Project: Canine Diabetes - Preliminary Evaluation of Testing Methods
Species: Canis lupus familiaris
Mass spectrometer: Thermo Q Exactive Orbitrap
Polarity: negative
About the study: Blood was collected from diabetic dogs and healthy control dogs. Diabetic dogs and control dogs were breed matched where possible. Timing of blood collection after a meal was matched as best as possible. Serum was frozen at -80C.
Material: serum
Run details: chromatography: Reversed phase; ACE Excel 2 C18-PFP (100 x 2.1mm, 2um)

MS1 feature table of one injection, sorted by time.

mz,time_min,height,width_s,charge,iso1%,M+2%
92.007,1.20,2.0e5,38,-,-,-
188.949,1.20,2.7e5,6,-,-,-
158.015,1.20,1.2e5,6,-,-,-
313.004,1.20,1.2e5,4,-,-,-
330.996,1.20,1.7e5,5,-,-,-
202.978,1.20,1.1e5,2,-,-,-
218.982,1.21,5.6e5,8,-,-,-
232.975,1.21,4.0e5,6,-,-,-
178.994,1.21,2.8e5,5,-,-,-
269.025,1.21,2.4e5,4,-,-,-
98.024,1.21,1.6e5,43,-,-,-
208.974,1.21,2.9e5,5,-,-,-
313.051,1.21,9.6e4,3,-,-,-
270.944,1.21,9.0e4,2,-,-,-
96.969,1.21,6.1e5,25,-,-,-
144.030,1.21,1.9e5,3,-,-,-
258.096,1.21,1.8e5,2,-,-,-
278.981,1.21,1.6e5,4,-,-,-
103.015,1.21,1.5e5,77,-,-,-
231.031,1.21,1.1e5,1,-,-,-
268.978,1.21,1.1e5,3,-,-,-
224.023,1.21,5.2e5,2,-,-,-
71.013,1.21,4.8e5,2,-,-,-
203.014,1.21,3.7e5,5,-,-,-
253.094,1.21,2.4e5,2,-,-,-
100.988,1.21,2.0e5,5,-,-,-
207.014,1.21,1.3e5,1,-,-,-
251.077,1.21,1.3e5,5,-,-,-
126.998,1.21,1.2e5,2,-,-,-
350.951,1.21,1.2e5,2,-,-,-
90.992,1.22,6.3e5,319,-,-,-
117.019,1.22,6.2e5,4,-,-,-
103.004,1.22,4.8e5,7,-,-,-
125.001,1.22,3.7e5,4,-,-,-
244.991,1.22,3.7e5,3,-,-,-
177.004,1.22,1.7e5,1,-,-,-
128.035,1.22,1.6e5,4,-,-,-
193.035,1.22,1.5e5,1,-,-,-
245.028,1.22,1.1e5,2,-,-,-
221.078,1.22,5.1e5,1,-,-,-
307.034,1.22,5.0e5,4,-,-,-
88.040,1.22,4.9e5,1,-,-,-
264.965,1.22,4.0e5,2,-,-,-
221.012,1.22,3.5e5,2,-,-,-
188.056,1.22,1.9e5,1,-,-,-
309.076,1.22,1.8e5,2,-,-,-
243.060,1.22,1.5e5,2,-,-,-
167.023,1.22,1.2e5,1,-,-,-
163.025,1.22,1.1e5,2,-,-,-
278.124,1.22,4.4e5,1,1,10,-
217.083,1.22,3.4e5,1,-,-,-
210.088,1.22,3.2e5,1,-,-,-
266.076,1.22,3.2e5,2,-,-,-
115.021,1.22,2.6e5,5,-,-,-
115.003,1.22,1.9e5,4,-,-,-
188.093,1.22,1.4e5,1,-,-,-
222.049,1.22,1.4e5,2,-,-,-
328.046,1.22,1.3e5,2,-,-,-
148.007,1.22,1.2e5,1,-,-,-
266.039,1.22,1.1e5,1,-,-,-
220.976,1.23,1.7e5,2,-,-,-
147.030,1.23,1.6e5,3,-,-,-
173.009,1.23,1.3e5,2,-,-,-
234.134,1.23,1.3e5,1,-,-,-
208.983,1.23,1.1e5,2,-,-,-
378.042,1.23,9.8e4,1,-,-,-
324.093,1.23,1.9e5,2,-,-,-
163.061,1.23,9.7e4,2,-,-,-
145.014,1.24,2.7e5,3,-,-,-
169.062,1.25,2.2e5,2,-,-,-
180.050,1.25,1.1e5,2,-,-,-
290.068,1.25,1.1e5,2,-,-,-
132.030,1.25,9.1e4,14,-,-,-
91.028,1.25,2.4e5,2,-,-,-
162.839,1.26,7.1e5,18,-,-,-
247.057,1.26,4.2e5,3,1,8,-
165.023,1.26,4.0e5,3,1,7,5
277.067,1.28,2.6e5,3,1,11,-
133.051,1.28,1.9e5,2,1,5,-
299.049,1.28,1.0e5,3,-,-,-
148.025,1.28,8.3e4,9,-,-,-
217.119,1.29,4.0e5,3,1,9,-
192.034,1.30,3.7e5,3,-,-,-
222.936,1.30,1.2e5,19,-,-,-
157.037,1.30,1.1e5,2,-,-,-
246.042,1.31,1.5e5,3,1,10,-
88.899,1.31,1.1e5,2,-,-,-
180.050,1.31,9.3e4,2,-,-,-
146.046,1.32,3.5e5,4,1,7,-
89.075,1.32,1.2e5,3,-,-,-
351.057,1.32,9.8e4,5,1,10,-
221.030,1.32,1.5e5,3,-,-,-
88.901,1.32,8.8e4,3,-,-,-
197.808,1.33,2.1e5,6,-,-,-
195.811,1.33,1.6e5,6,-,-,-
255.822,1.33,1.1e5,6,-,-,-
257.819,1.33,1.0e5,5,-,-,-
199.805,1.33,9.3e4,6,-,-,-
164.836,1.33,2.1e5,18,-,-,-
92.928,1.33,1.0e5,32,-,-,-
